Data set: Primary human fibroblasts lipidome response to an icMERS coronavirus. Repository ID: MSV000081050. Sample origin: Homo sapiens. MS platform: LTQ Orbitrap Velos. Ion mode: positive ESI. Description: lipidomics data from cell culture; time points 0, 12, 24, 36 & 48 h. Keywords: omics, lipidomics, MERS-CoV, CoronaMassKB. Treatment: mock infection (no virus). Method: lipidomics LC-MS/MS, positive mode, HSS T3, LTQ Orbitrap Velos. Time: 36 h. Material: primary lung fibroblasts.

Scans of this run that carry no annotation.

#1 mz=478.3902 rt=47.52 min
-----
- 478.3936; 0.05
- 461.3474; 0.05
- 447.5059; 0.03
- 423.1729; 0.08
- 343.1111; 0.03
- 341.9833; 0.03
- 235.2303; 0.03
- 209.0848; 0.04
- 191.0737; 0.20
- 150.9678; 0.03
- 135.0207; 0.03
- 124.0454; 0.03
- 120.9954; 1.00
- 102.9846; 0.17
- 102.1279; 0.05
-----

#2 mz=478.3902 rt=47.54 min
-----
- 461.3933; 1.00
- 460.6785; 0.11
- 433.3054; 0.29
- 423.1487; 0.03
- 140.0742; 0.06
-----

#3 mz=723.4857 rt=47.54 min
-----
- 513.1760; 0.05
- 408.9945; 0.04
- 371.7718; 0.05
- 185.0770; 0.14
- 184.0734; 1.00
- 164.8431; 0.04
- 146.9819; 0.10
- 136.0239; 0.05
- 132.9698; 0.05
- 124.9999; 0.07
- 105.0014; 0.05
-----

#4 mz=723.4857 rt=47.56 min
-----
- 714.9933; 0.08
- 706.6558; 0.11
- 705.5557; 0.27
- 687.5405; 0.03
- 682.5919; 0.03
- 679.4586; 0.08
- 665.5527; 1.00
- 664.5980; 0.44
- 663.7200; 0.13
- 662.6965; 0.08
- 647.6061; 0.05
- 644.6871; 0.03
- 636.8279; 0.02
- 625.7011; 0.24
- 620.3490; 0.03
- 606.6190; 0.03
- 599.6426; 0.52
- 575.6157; 0.03
- 561.4855; 0.03
- 541.3988; 0.11
- 538.6893; 0.33
- 537.7425; 0.05
- 519.7509; 0.04
- 473.4607; 0.03
- 455.3318; 0.03
- 450.3135; 0.03
- 443.5259; 0.04
- 441.3761; 0.03
- 369.3645; 0.02
- 365.3761; 0.07
- 364.3145; 0.06
- 363.2972; 0.04
- 267.1804; 0.04
- 263.1485; 0.02
- 185.1609; 0.08
- 184.1036; 0.35
-----

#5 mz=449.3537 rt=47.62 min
-----
- 431.4851; 0.14
- 309.2961; 0.21
- 308.2497; 0.16
- 307.2441; 0.06
- 291.1871; 1.00
- 290.1801; 0.96
- 289.1263; 0.45
- 151.0464; 0.02
- 150.0602; 0.04
- 148.9342; 0.05
- 143.1108; 0.15
- 142.1053; 0.62
- 141.0756; 0.85
- 101.1157; 0.02
- 100.0663; 0.12
- 99.0726; 0.21
- 87.0870; 0.03
- 86.0731; 0.11
- 85.0450; 0.25
-----

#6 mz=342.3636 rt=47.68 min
-----
- 282.3243; 1.00
-----

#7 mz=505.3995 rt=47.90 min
-----
- 497.6700; 0.13
- 488.5805; 0.12
- 487.4774; 1.00
- 476.4312; 0.04
- 469.5713; 0.26
- 462.6674; 0.04
- 460.5306; 0.23
- 459.5322; 0.26
- 456.7560; 0.05
- 449.4947; 0.13
- 447.6680; 0.18
- 446.4808; 0.15
- 445.5187; 0.18
- 434.3693; 0.03
- 417.4511; 0.13
- 395.9874; 0.04
- 393.4712; 0.23
- 392.2948; 0.08
- 391.4219; 0.03
- 375.3387; 0.06
- 365.2804; 0.03
- 364.3240; 0.03
- 363.4501; 0.04
- 361.4278; 0.10
- 359.3469; 0.12
- 322.3115; 0.07
- 317.3208; 0.05
- 287.1625; 0.05
- 253.2197; 0.04
- 250.2422; 0.05
- 249.1643; 0.06
- 233.1432; 0.07
- 223.2404; 0.04
- 221.1540; 0.12
- 161.1885; 0.07
- 149.1417; 0.04
-----

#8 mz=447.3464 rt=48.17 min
-----
- 307.1332; 0.20
- 289.1006; 1.00
- 148.9275; 0.06
- 141.0423; 0.63
- 99.0236; 0.12
- 85.0664; 0.16
-----

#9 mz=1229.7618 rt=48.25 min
-----
- 1213.4989; 0.07
- 1212.8385; 0.07
- 1211.8792; 0.15
- 1129.5509; 0.07
- 1128.0900; 0.04
- 1086.4427; 0.15
- 1008.7909; 0.07
- 977.8653; 0.04
- 973.6359; 0.05
- 950.9403; 0.06
- 938.8419; 1.00
- 914.8899; 0.08
- 865.0645; 0.03
- 741.8364; 0.09
- 731.6043; 0.07
- 654.9602; 0.12
- 627.8878; 0.06
- 532.4986; 0.11
- 531.4243; 0.04
- 513.5743; 0.08
-----

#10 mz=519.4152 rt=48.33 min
-----
- 511.5250; 0.03
- 502.3140; 0.27
- 501.4298; 1.00
- 500.4193; 0.03
- 483.6708; 0.04
- 478.4435; 0.03
- 477.3875; 0.05
- 476.5790; 0.03
- 474.4566; 0.15
- 473.6764; 0.13
- 469.4824; 0.02
- 463.2781; 0.34
- 461.4736; 0.07
- 460.1990; 0.02
- 459.2916; 0.13
- 449.4297; 0.08
- 447.4627; 0.04
- 443.5365; 0.03
- 431.4120; 0.04
- 419.3239; 0.05
- 415.3488; 0.03
- 407.2652; 0.03
- 405.4804; 0.04
- 389.3765; 0.04
- 387.3374; 0.02
- 375.1978; 0.02
- 366.1822; 0.02
- 344.2825; 0.02
- 311.1970; 0.03
- 305.2669; 0.05
- 297.0181; 0.03
- 293.2489; 0.03
- 292.3648; 0.03
- 281.1123; 0.03
- 151.1994; 0.03
- 138.0490; 0.03
-----

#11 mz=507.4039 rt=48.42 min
-----
- 488.6956; 0.03
- 475.7200; 0.02
- 471.6739; 0.03
- 463.6838; 0.03
- 462.4837; 1.00
- 461.5640; 0.15
- 449.4757; 0.03
- 448.4043; 0.02
- 253.1356; 0.02
- 242.9709; 0.03
-----

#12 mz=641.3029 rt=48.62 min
-----
- 624.6149; 0.12
- 623.9442; 0.10
- 623.2091; 0.22
- 597.8005; 0.03
- 596.4963; 0.07
- 585.5386; 0.27
- 583.8069; 0.06
- 581.3944; 0.03
- 567.4621; 0.10
- 565.6403; 0.03
- 563.4714; 0.04
- 557.2582; 0.04
- 539.4814; 0.03
- 535.5791; 0.04
- 518.3206; 0.05
- 517.4821; 1.00
- 510.7946; 0.03
- 500.5305; 0.04
- 495.6066; 0.16
- 476.5688; 0.03
- 387.2812; 0.03
- 373.4583; 0.04
- 355.3604; 0.16
- 354.3824; 0.21
- 353.3769; 0.13
- 328.4086; 0.12
- 309.3827; 0.03
- 281.1763; 0.03
- 267.1111; 0.03
- 235.2233; 0.04
- 216.1047; 0.03
- 211.1508; 0.03
- 203.1448; 0.03
- 170.1855; 0.03
- 163.0097; 0.03
- 146.9144; 0.09
-----

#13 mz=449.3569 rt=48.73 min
-----
- 432.2529; 0.05
- 431.4054; 0.40
- 430.1620; 0.32
- 413.4930; 0.04
- 407.4947; 0.02
- 404.2856; 0.03
- 403.4447; 0.02
- 391.4356; 0.06
- 389.4298; 0.03
- 379.4196; 0.03
- 375.3384; 0.02
- 365.3757; 0.02
- 337.3876; 0.04
- 309.2719; 0.20
- 308.1886; 0.13
- 307.1862; 0.04
- 291.1263; 1.00
- 290.1667; 0.95
- 289.1903; 0.46
- 288.2954; 0.05
- 151.0258; 0.06
- 149.9554; 0.06
- 148.9395; 0.09
- 143.0939; 0.16
- 142.0487; 0.47
- 141.0236; 0.65
- 100.1027; 0.07
- 99.1021; 0.14
- 86.0431; 0.08
- 85.0833; 0.25
-----

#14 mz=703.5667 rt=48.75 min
-----
- 685.6326; 0.15
- 644.5242; 0.02
- 186.0116; 0.08
- 184.9993; 0.25
- 183.9890; 1.00
-----

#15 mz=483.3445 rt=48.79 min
-----
- 475.2953; 0.12
- 466.5548; 1.00
- 465.5091; 0.89
- 447.7027; 0.17
- 438.7443; 0.15
- 427.3181; 0.17
- 425.4084; 0.08
- 423.4052; 0.12
- 363.1555; 0.08
- 344.3062; 0.16
- 343.2386; 0.58
- 330.1793; 0.19
- 329.3029; 0.46
-----

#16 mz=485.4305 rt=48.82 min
-----
- 430.2564; 0.09
- 429.2559; 1.00
- 388.9827; 0.05
- 385.8393; 0.05
- 373.1909; 0.09
- 340.7380; 0.04
- 291.2057; 0.06
- 279.1302; 0.05
- 172.0256; 0.05
- 100.0965; 0.05
-----

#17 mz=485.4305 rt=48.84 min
-----
- 468.4440; 0.27
- 467.4366; 0.42
- 466.3723; 0.04
- 458.6795; 0.03
- 457.7084; 0.03
- 450.4595; 0.03
- 449.4583; 0.07
- 441.3954; 0.05
- 430.3941; 0.32
- 429.4137; 1.00
- 428.7210; 0.06
- 427.3615; 0.11
- 426.4047; 0.03
- 425.3526; 0.03
- 419.4419; 0.04
- 393.3871; 0.03
- 385.2592; 0.04
- 373.3747; 0.05
- 369.3755; 0.04
- 365.2822; 0.04
- 344.3903; 0.04
- 341.3199; 0.03
- 329.7318; 0.03
- 327.2382; 0.02
- 289.1290; 0.04
- 275.2687; 0.06
- 219.2063; 0.02
- 215.2656; 0.03
- 198.1297; 0.02
-----

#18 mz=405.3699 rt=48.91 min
-----
- 387.3557; 0.11
- 294.2633; 0.10
- 293.2383; 1.00
-----

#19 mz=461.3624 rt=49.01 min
-----
- 443.4374; 0.03
- 321.2209; 0.52
- 307.1891; 0.66
- 303.2233; 0.64
- 289.1426; 1.00
- 287.0215; 0.02
- 167.0605; 0.05
- 155.0772; 0.56
- 149.0487; 0.10
- 141.0788; 0.91
- 113.1266; 0.05
- 99.0651; 0.48
- 85.0645; 0.39
- 83.0510; 0.11
-----

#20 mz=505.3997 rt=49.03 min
-----
- 497.1433; 0.40
- 490.0287; 0.09
- 488.4690; 0.14
- 487.5649; 1.00
- 475.4410; 0.06
- 469.5218; 0.12
- 462.8361; 0.04
- 461.4832; 0.08
- 459.5123; 0.11
- 449.4987; 0.07
- 448.4648; 0.09
- 446.7480; 0.06
- 445.4493; 0.10
- 444.4584; 0.04
- 420.3836; 0.03
- 417.3898; 0.10
- 409.9750; 0.05
- 407.4954; 0.08
- 357.1443; 0.05
- 351.3053; 0.03
- 347.1681; 0.06
- 319.2779; 0.04
- 294.2636; 0.05
- 281.2181; 0.04
- 265.3091; 0.06
- 264.0410; 0.03
- 260.9937; 0.04
- 237.1919; 0.05
- 232.2925; 0.03
- 223.2003; 0.06
- 221.0830; 0.04
- 181.1904; 0.05
- 167.0930; 0.04
- 163.0952; 0.03
- 132.0914; 0.03
- 130.0974; 0.03
-----

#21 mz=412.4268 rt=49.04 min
-----
- 391.0754; 0.03
- 338.3785; 0.05
- 335.1432; 0.03
- 301.1406; 1.00
- 281.9147; 0.03
- 225.8307; 0.03
- 207.9449; 0.03
- 201.9183; 0.03
- 189.0156; 0.25
- 171.0052; 0.09
- 97.1006; 0.03
-----

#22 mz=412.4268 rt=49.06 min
-----
- 395.4303; 0.57
- 394.4193; 1.00
- 377.4279; 0.33
- 368.4531; 0.03
- 367.2043; 0.14
- 366.4478; 0.03
- 365.3960; 0.04
- 359.3334; 0.05
- 354.6599; 0.03
- 352.3359; 0.14
- 350.2272; 0.03
- 347.2289; 0.04
- 342.3355; 0.03
- 339.2295; 0.04
- 338.3141; 0.11
- 326.3419; 0.05
- 301.0658; 0.45
- 293.3447; 0.03
- 265.0992; 0.04
- 245.2814; 0.03
- 226.2191; 0.02
- 212.1631; 0.03
- 203.0587; 0.02
- 191.2340; 0.03
- 189.1445; 0.05
- 179.1061; 0.03
- 170.8832; 0.05
- 167.0887; 0.08
- 165.1163; 0.02
- 153.0927; 0.03
- 135.0448; 0.02
- 125.0374; 0.02
- 124.0681; 0.03
- 108.9759; 0.02
-----

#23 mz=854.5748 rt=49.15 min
-----
- 837.8401; 0.05
- 836.9003; 0.23
- 828.6880; 0.02
- 827.8730; 0.03
- 813.5460; 0.02
- 802.7963; 0.05
- 796.6139; 0.02
- 795.7253; 0.06
- 794.6750; 0.05
- 772.6636; 0.03
- 768.4746; 0.05
- 767.6344; 1.00
- 756.6541; 0.03
- 728.6821; 0.02
- 706.6940; 0.03
- 669.8586; 0.03
- 625.6309; 0.03
- 617.4919; 0.04
- 508.1821; 0.02
- 421.0697; 0.02
- 184.0617; 0.11
-----

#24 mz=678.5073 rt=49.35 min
-----
- 661.5281; 0.03
- 623.4360; 0.16
- 340.3735; 0.32
- 186.0302; 0.03
- 184.9835; 0.20
- 183.9931; 1.00
-----

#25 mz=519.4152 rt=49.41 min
-----
- 510.9222; 0.05
- 502.7187; 0.12
- 501.5231; 1.00
- 491.9876; 0.02
- 489.7273; 0.05
- 474.5364; 0.06
- 461.4471; 0.04
- 460.5595; 0.03
- 459.5184; 0.07
- 446.4536; 0.02
- 435.4765; 0.02
- 431.3569; 0.04
- 411.4728; 0.02
- 397.4361; 0.02
- 393.2887; 0.06
- 391.4530; 0.02
- 380.3548; 0.05
- 334.9256; 0.04
- 277.1626; 0.03
- 264.2443; 0.03
- 263.3019; 0.14
- 251.9353; 0.02
- 239.2235; 0.02
- 223.1373; 0.03
- 221.1934; 0.02
- 209.1856; 0.02
- 191.1771; 0.04
- 175.1625; 0.02
-----

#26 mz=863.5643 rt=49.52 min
-----
- 845.7369; 0.36
- 828.2119; 0.13
- 819.8749; 0.04
- 818.7239; 0.12
- 805.9208; 0.06
- 804.8850; 0.32
- 803.7360; 0.05
- 793.7358; 0.05
- 789.9993; 0.07
- 785.4712; 0.08
- 778.7056; 0.14
- 776.6984; 0.20
- 723.8205; 0.17
- 705.0531; 0.06
- 701.6932; 0.11
- 691.6582; 0.09
- 680.6316; 0.16
- 678.7856; 1.00
- 678.0317; 0.05
- 659.3539; 0.04
- 635.4623; 0.07
- 617.5983; 0.09
- 607.7340; 0.05
- 603.6208; 0.33
- 600.6290; 0.05
- 599.4984; 0.04
- 588.4449; 0.05
- 581.5672; 0.33
- 536.7137; 0.04
- 528.4632; 0.06
- 527.8480; 0.06
- 509.3121; 0.05
- 483.4125; 0.06
- 472.4488; 0.06
- 337.3984; 0.05
- 207.8947; 0.07
-----

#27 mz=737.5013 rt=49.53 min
-----
- 707.1868; 0.04
- 639.4357; 0.11
- 596.4722; 0.17
- 552.5077; 0.08
- 496.3636; 0.04
- 356.0663; 0.04
- 340.1591; 0.03
- 262.8514; 0.04
- 249.2340; 0.05
- 185.0765; 0.18
- 184.0733; 1.00
-----

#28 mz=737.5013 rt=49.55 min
-----
- 720.6556; 0.02
- 719.8099; 0.10
- 718.7683; 0.04
- 679.6165; 0.12
- 661.6555; 0.02
- 639.5838; 0.11
- 596.5276; 0.71
- 595.6068; 0.06
- 552.5342; 1.00
- 551.6601; 0.07
- 535.4175; 0.02
- 496.9260; 0.02
- 184.0625; 0.29
-----

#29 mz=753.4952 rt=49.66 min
-----
- 751.7778; 0.09
- 735.6672; 0.56
- 734.9901; 0.11
- 723.4082; 0.12
- 718.7205; 0.19
- 717.8430; 0.07
- 708.6418; 0.31
- 706.5737; 0.13
- 695.5966; 0.29
- 694.5980; 0.16
- 693.3853; 0.08
- 692.6119; 0.10
- 680.4148; 0.30
- 676.1977; 0.13
- 672.4908; 0.18
- 655.7330; 0.08
- 647.5554; 0.09
- 621.4678; 0.07
- 612.5564; 0.23
- 610.8946; 0.07
- 608.9449; 0.10
- 582.3767; 0.10
- 547.4504; 0.13
- 544.2289; 0.07
- 529.2435; 0.08
- 526.5441; 0.08
- 515.3643; 0.09
- 510.2658; 0.12
- 453.4304; 0.11
- 392.3735; 0.26
- 349.3114; 0.11
- 341.3368; 0.15
- 279.1021; 0.11
- 221.1117; 0.12
- 185.0241; 0.31
- 183.9761; 1.00
-----

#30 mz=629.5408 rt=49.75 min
-----
- 343.3060; 0.49
- 342.3268; 1.00
- 341.3435; 0.62
- 340.3200; 0.11
- 339.3028; 0.06
- 271.1801; 0.03
- 270.1862; 0.06
- 269.1757; 0.04
- 204.0778; 0.03
- 203.1244; 0.03
-----
